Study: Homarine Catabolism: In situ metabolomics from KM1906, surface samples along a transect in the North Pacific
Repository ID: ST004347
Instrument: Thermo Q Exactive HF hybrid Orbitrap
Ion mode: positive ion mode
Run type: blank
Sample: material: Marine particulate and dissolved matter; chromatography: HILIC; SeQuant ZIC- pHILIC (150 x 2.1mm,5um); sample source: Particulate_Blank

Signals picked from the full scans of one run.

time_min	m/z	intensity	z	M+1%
19.89	260.009	3.1e4	-	-
19.90	190.050	4.4e4	-	-
19.92	77.039	7.0e4	-	-
19.92	96.056	4.4e4	-	-
19.92	115.123	4.1e4	-	-
19.92	228.233	3.9e4	-	-
19.92	112.076	3.2e4	-	-
19.92	498.917	3.1e4	-	-
19.92	126.021	2.8e4	-	-
19.93	75.101	1.1e5	-	-
19.93	181.123	2.9e4	-	-
19.93	130.086	2.8e4	-	-
19.93	470.938	2.8e4	-	-
19.95	159.016	1.7e5	-	-
19.95	143.004	1.6e5	-	-
19.95	161.014	6.8e4	-	-
19.95	353.937	5.1e4	-	-
19.95	452.928	3.1e4	-	-
19.95	108.081	3.1e4	-	-
19.96	367.094	3.7e4	-	-
19.96	99.971	3.0e4	-	-
19.99	174.993	3.7e4	-	-
19.99	454.961	3.2e4	-	-
19.99	394.007	3.0e4	-	-
20.01	126.067	3.1e4	-	-
20.02	178.023	3.7e4	-	-
20.02	181.048	3.6e4	-	-
20.02	214.972	3.3e4	-	-
20.04	212.986	7.1e4	-	-
20.04	144.139	3.1e4	-	-
20.04	88.051	3.0e4	-	-
20.04	289.985	2.9e4	-	-
20.04	339.265	2.9e4	-	-
20.05	153.091	3.3e4	-	-
20.05	375.117	3.0e4	-	-
20.05	197.995	2.8e4	-	-
20.07	183.036	4.3e4	-	-
20.07	145.028	3.6e4	-	-
20.08	114.559	1.2e5	-	-
20.08	262.050	3.9e4	-	-
20.08	201.002	3.3e4	-	-
20.08	181.123	3.1e4	-	-
20.10	185.026	5.3e4	-	-
20.10	243.017	3.2e4	-	-
20.10	106.038	3.0e4	-	-
20.10	122.097	2.8e4	-	-
20.11	227.246	4.9e4	-	-
20.11	242.996	3.8e4	-	-
20.11	499.953	3.4e4	-	-
20.11	134.964	3.1e4	-	-
20.14	153.033	3.1e4	-	-
20.16	141.014	3.0e4	-	-
20.16	125.097	2.8e4	-	-
20.17	141.114	3.3e4	-	-
20.17	103.551	3.2e4	-	-
20.17	142.996	3.0e4	-	-
20.17	242.000	2.9e4	-	-
20.20	267.977	4.4e4	-	-
20.22	77.039	6.1e4	-	-
20.22	180.073	3.0e4	-	-
20.22	185.128	3.0e4	-	-
20.22	101.060	2.9e4	-	-
20.23	133.967	2.9e4	-	-
20.25	142.002	1.1e5	-	-
20.25	83.018	6.4e4	-	-
20.25	243.017	3.7e4	-	-
20.25	289.985	3.5e4	-	-
20.26	142.048	5.5e4	-	-
20.26	183.078	3.8e4	-	-
20.26	202.998	3.6e4	-	-
20.32	104.050	3.8e4	-	-
20.32	167.013	3.7e4	-	-
20.32	85.077	3.3e4	-	-
20.32	167.107	3.0e4	-	-
20.34	83.018	4.4e4	-	-
20.34	96.053	3.7e4	-	-
20.34	218.003	3.3e4	-	-
20.35	83.039	4.0e4	-	-
20.35	183.036	3.8e4	-	-
20.35	98.978	3.1e4	-	-
20.35	143.003	3.0e4	-	-
20.35	214.972	3.0e4	-	-
20.35	111.541	2.8e4	-	-
20.37	523.896	2.9e4	-	-
20.38	190.050	4.0e4	-	-
20.38	360.181	3.0e4	-	-
20.38	150.977	2.9e4	-	-
20.40	502.915	3.7e4	-	-
20.40	171.138	3.1e4	-	-
20.41	144.052	5.8e4	-	-
20.41	415.982	4.8e4	-	-
20.43	339.265	3.6e4	-	-
20.43	177.026	3.3e4	-	-
20.44	237.987	1.7e5	-	-
20.44	215.019	4.6e4	-	-
20.44	133.967	2.9e4	-	-
20.46	201.039	1.9e5	-	-
20.46	124.038	1.9e5	-	-
20.46	414.981	8.4e4	-	-
20.46	500.950	4.2e4	-	-
20.46	244.024	3.8e4	-	-
20.46	178.023	3.4e4	-	-
20.46	199.054	3.0e4	-	-
20.47	544.940	4.1e4	-	-
20.47	498.917	3.1e4	-	-
20.47	115.076	3.1e4	-	-
20.49	211.097	4.1e4	-	-
20.49	128.019	3.4e4	-	-
20.49	159.975	3.1e4	-	-
20.50	77.039	6.0e4	-	-
20.50	181.048	4.2e4	-	-
20.50	128.107	3.5e4	-	-
20.50	127.076	3.2e4	-	-
20.50	99.971	2.9e4	-	-
20.52	242.996	5.1e4	-	-
20.52	499.953	4.1e4	-	-
20.52	454.961	4.1e4	-	-
20.52	227.243	4.0e4	-	-
20.52	102.536	3.5e4	-	-
20.52	230.065	3.4e4	-	-
20.54	221.024	7.4e4	-	-
20.55	174.993	4.0e4	-	-
20.55	271.275	3.3e4	-	-
20.55	101.060	2.8e4	-	-
20.57	125.020	9.5e4	-	-
20.57	137.984	7.9e4	-	-
20.57	439.995	4.2e4	-	-
20.57	153.091	3.7e4	-	-
20.57	173.081	3.0e4	-	-
20.58	93.022	1.2e5	-	-
20.58	98.978	3.6e4	-	-
20.58	145.028	3.1e4	-	-
20.58	130.086	3.1e4	-	-
20.58	143.107	3.1e4	-	-
20.58	278.995	2.9e4	-	-
20.58	87.056	2.9e4	-	-
20.58	144.139	2.8e4	-	-
20.61	95.546	4.8e4	-	-
20.61	229.950	3.7e4	-	-
20.61	343.296	3.5e4	-	-
20.61	215.164	3.3e4	-	-
20.61	339.265	3.1e4	-	-
20.61	88.051	3.0e4	-	-
20.61	85.052	3.0e4	-	-
20.61	214.972	2.9e4	-	-
20.64	85.077	3.3e4	-	-
20.66	109.102	3.5e4	-	-
20.66	167.107	3.1e4	-	-
20.66	171.138	3.0e4	-	-
20.69	186.961	3.3e4	-	-
20.69	122.687	3.0e4	-	-
20.69	316.000	3.0e4	-	-
20.70	438.999	4.1e4	-	-
20.70	327.001	3.6e4	-	-
20.70	169.122	2.9e4	-	-
20.72	260.009	3.8e4	-	-
20.72	126.067	3.4e4	-	-
20.72	244.024	2.8e4	-	-
20.73	183.036	3.5e4	-	-
20.75	118.123	4.6e4	-	-
20.76	223.987	7.5e4	-	-
20.76	145.028	4.5e4	-	-
20.76	91.030	3.5e4	-	-
20.76	324.077	3.4e4	-	-
20.76	144.138	3.4e4	-	-
20.78	99.041	4.9e4	-	-
20.78	497.919	3.8e4	-	-
20.78	122.072	3.5e4	-	-
20.78	159.975	3.1e4	-	-
20.78	290.269	3.0e4	-	-
20.79	96.958	1.1e5	-	-
20.79	336.326	2.8e4	-	-
20.81	271.008	1.2e5	-	-
20.81	202.997	3.8e4	-	-
20.81	122.097	3.3e4	-	-
20.81	426.949	3.3e4	-	-
20.81	201.001	3.2e4	-	-
20.82	329.964	2.8e4	-	-
20.84	142.996	4.0e4	-	-
20.87	91.543	1.0e5	-	-
20.87	113.071	3.9e4	-	-
20.87	98.989	3.4e4	-	-
20.87	85.052	3.0e4	-	-
20.87	149.117	3.0e4	-	-
20.88	215.164	3.2e4	-	-
20.88	211.170	2.9e4	-	-
20.88	171.138	2.8e4	-	-
20.90	239.964	5.8e4	-	-
20.91	101.028	7.9e4	-	-
20.91	77.039	6.6e4	-	-
20.91	123.067	3.2e4	-	-
20.93	142.002	9.7e4	-	-
20.93	222.058	5.7e4	-	-
20.93	242.000	4.1e4	-	-
20.93	211.097	3.1e4	-	-
20.94	144.139	4.2e4	-	-
20.94	98.990	3.0e4	-	-
20.94	98.978	3.0e4	-	-
20.96	114.559	8.6e4	-	-
20.96	202.180	4.2e4	-	-
20.96	115.956	2.8e4	-	-
20.97	125.020	1.0e5	-	-
20.97	271.275	3.9e4	-	-
20.97	398.968	3.8e4	-	-
20.97	106.038	3.6e4	-	-
20.97	261.006	3.4e4	-	-
20.97	647.885	3.3e4	-	-
20.97	139.112	3.3e4	-	-
20.99	214.972	3.9e4	-	-
20.99	201.001	3.1e4	-	-
20.99	88.051	2.8e4	-	-
21.00	305.962	3.3e4	-	-
21.00	217.982	3.1e4	-	-
21.00	126.067	3.0e4	-	-
21.02	120.033	9.5e4	-	-
21.02	212.938	5.5e4	-	-
21.02	178.023	3.8e4	-	-
21.03	104.908	8.7e4	-	-
21.03	503.913	4.7e4	-	-
21.03	141.091	3.6e4	-	-
21.03	87.092	2.8e4	-	-
21.05	116.989	7.0e4	-	-
21.05	206.934	4.2e4	-	-
21.05	243.017	3.3e4	-	-
21.06	101.028	6.6e4	-	-
21.06	289.984	3.9e4	-	-
21.06	181.122	3.7e4	-	-
21.06	161.013	3.0e4	-	-
21.08	112.062	1.5e5	-	-
21.08	224.037	6.7e4	-	-
21.08	85.052	4.2e4	-	-
21.08	183.078	3.7e4	-	-
21.08	137.056	3.0e4	-	-
21.09	130.933	1.7e5	-	-
21.09	454.961	3.9e4	-	-
21.09	229.199	3.4e4	-	-
21.09	89.060	3.3e4	-	-
21.09	155.107	3.3e4	-	-
21.11	159.008	4.6e4	-	-
21.11	324.077	3.6e4	-	-
21.11	122.072	3.4e4	-	-
21.11	159.022	3.4e4	-	-
21.14	145.934	5.6e4	-	-
21.14	157.134	3.7e4	-	-
21.14	97.065	3.3e4	-	-
21.14	228.019	3.0e4	-	-
21.14	412.948	2.8e4	-	-
21.15	130.159	7.0e4	-	-
21.15	164.137	3.6e4	-	-
21.15	497.919	3.2e4	-	-
21.15	230.065	3.0e4	-	-
21.17	99.532	9.6e4	-	-
21.17	77.039	8.6e4	-	-
21.17	123.007	8.2e4	-	-
21.17	127.073	4.2e4	-	-
21.17	199.054	4.1e4	-	-
21.17	99.971	3.5e4	-	-
21.17	81.521	3.5e4	-	-
21.17	107.086	3.2e4	-	-
21.17	133.967	3.2e4	-	-
21.17	130.086	3.2e4	-	-
21.18	200.042	1.5e5	-	-
21.18	336.123	6.4e4	-	-
21.18	116.071	5.2e4	-	-
21.18	220.133	3.6e4	-	-
21.18	102.536	3.0e4	-	-
21.18	201.001	2.9e4	-	-
21.20	140.997	1.4e5	-	-
21.20	227.248	5.0e4	-	-
21.20	339.264	4.0e4	-	-
21.20	343.154	3.7e4	-	-
21.20	143.003	3.4e4	-	-
21.20	128.019	2.9e4	-	-
21.21	498.951	5.5e4	-	-
21.21	102.029	3.6e4	-	-
21.23	254.999	4.8e4	-	-
21.23	191.957	4.5e4	-	-
21.24	426.949	3.1e4	-	-
21.26	499.952	4.1e4	-	-
21.29	438.999	3.4e4	-	-
21.29	181.122	3.3e4	-	-
21.30	124.004	8.0e4	-	-
21.30	544.940	3.5e4	-	-
21.32	95.546	5.1e4	-	-
21.32	115.123	3.8e4	-	-
21.32	140.067	3.7e4	-	-
21.32	142.996	3.5e4	-	-
21.33	142.002	1.1e5	-	-
21.33	64.017	5.7e4	-	-
21.33	199.169	4.6e4	-	-
21.33	229.950	3.5e4	-	-
21.33	153.033	3.3e4	-	-
21.35	174.993	3.5e4	-	-
21.37	454.961	3.0e4	-	-
21.40	113.071	3.1e4	-	-
21.40	99.971	3.1e4	-	-
21.41	542.941	4.0e4	-	-
21.41	517.892	3.1e4	-	-
21.41	122.687	3.1e4	-	-
21.43	60.058	3.4e4	-	-
21.43	100.040	3.0e4	-	-
21.43	88.051	2.9e4	-	-
21.44	183.078	3.8e4	-	-
21.44	286.986	2.9e4	-	-
21.44	87.056	2.9e4	-	-
21.46	165.064	8.3e4	-	-
21.46	188.924	5.3e4	-	-
21.46	212.938	4.7e4	-	-
21.46	228.019	4.3e4	-	-
21.46	105.034	3.2e4	-	-
21.46	123.396	2.9e4	-	-
21.46	188.128	2.9e4	-	-
21.47	168.044	1.5e5	-	-
21.47	309.041	3.8e4	-	-
21.47	392.288	3.1e4	-	-
21.47	213.973	3.0e4	-	-
21.47	190.050	3.0e4	-	-
21.49	171.138	3.9e4	-	-
21.49	367.095	3.4e4	-	-
21.49	503.913	3.3e4	-	-
21.49	254.999	3.3e4	-	-
21.49	497.920	3.0e4	-	-
21.50	416.979	5.6e4	-	-
21.50	178.023	4.2e4	-	-
21.50	257.933	3.4e4	-	-
21.50	104.107	2.9e4	-	-
21.52	140.021	1.8e5	-	-
21.52	314.002	1.6e5	-	-
21.52	184.170	3.8e4	-	-
21.52	101.060	3.4e4	-	-
21.52	150.977	3.2e4	-	-
21.52	142.123	3.2e4	-	-
21.53	156.983	1.3e5	-	-
21.53	329.965	4.2e4	-	-
21.53	175.990	4.0e4	-	-
21.55	143.040	5.8e4	-	-
21.55	412.948	3.6e4	-	-
21.55	98.978	3.4e4	-	-
21.55	499.952	3.1e4	-	-
21.55	227.024	2.8e4	-	-
21.56	542.941	4.2e4	-	-
21.56	198.185	3.6e4	-	-
21.56	98.990	3.1e4	-	-
21.56	69.045	3.1e4	-	-
21.56	167.107	3.1e4	-	-
21.56	87.092	3.0e4	-	-
21.58	314.998	1.5e5	-	-
21.58	140.067	4.0e4	-	-
21.58	107.086	4.0e4	-	-
21.58	498.917	3.2e4	-	-
21.58	177.026	3.2e4	-	-
21.58	502.915	3.1e4	-	-
21.59	142.048	6.0e4	-	-
21.59	136.062	4.1e4	-	-
21.59	167.013	3.9e4	-	-
21.61	195.975	9.9e4	-	-
21.61	139.112	3.0e4	-	-
21.61	271.275	2.9e4	-	-
21.62	199.053	3.3e4	-	-
21.62	201.001	3.2e4	-	-
21.62	153.091	2.8e4	-	-
21.64	190.957	1.7e5	-	-
21.64	119.036	7.4e4	-	-
21.64	227.251	4.5e4	-	-
21.64	136.997	3.6e4	-	-
21.67	83.018	8.1e4	-	-
21.67	170.118	2.9e4	-	-
21.67	103.551	2.8e4	-	-
21.68	192.954	5.2e4	-	-
21.68	71.030	4.0e4	-	-
21.68	397.972	3.9e4	-	-
21.68	97.065	3.1e4	-	-
21.70	500.950	3.4e4	-	-
21.70	143.003	3.1e4	-	-
21.71	83.038	8.7e4	-	-
21.71	108.081	3.2e4	-	-
21.71	115.956	3.2e4	-	-
21.73	227.254	4.1e4	-	-
21.74	123.067	3.5e4	-	-
21.74	159.975	3.0e4	-	-
21.74	454.961	2.9e4	-	-
21.76	159.062	6.9e4	-	-
21.76	208.967	3.9e4	-	-
21.76	439.995	3.3e4	-	-
21.77	151.035	1.6e5	-	-
21.77	284.988	1.4e5	-	-
21.77	176.026	1.3e5	-	-
21.77	216.006	9.1e4	-	-
21.77	415.982	4.9e4	-	-
21.77	96.053	3.5e4	-	-
21.80	157.980	1.7e5	-	-
21.80	60.065	1.2e5	-	-
21.80	206.934	4.9e4	-	-
21.80	80.980	4.5e4	-	-
21.80	141.014	4.2e4	-	-
21.80	145.028	4.0e4	-	-
21.80	183.033	3.9e4	-	-
21.80	177.026	3.5e4	-	-
21.80	87.056	3.2e4	-	-
21.82	90.526	1.4e5	-	-
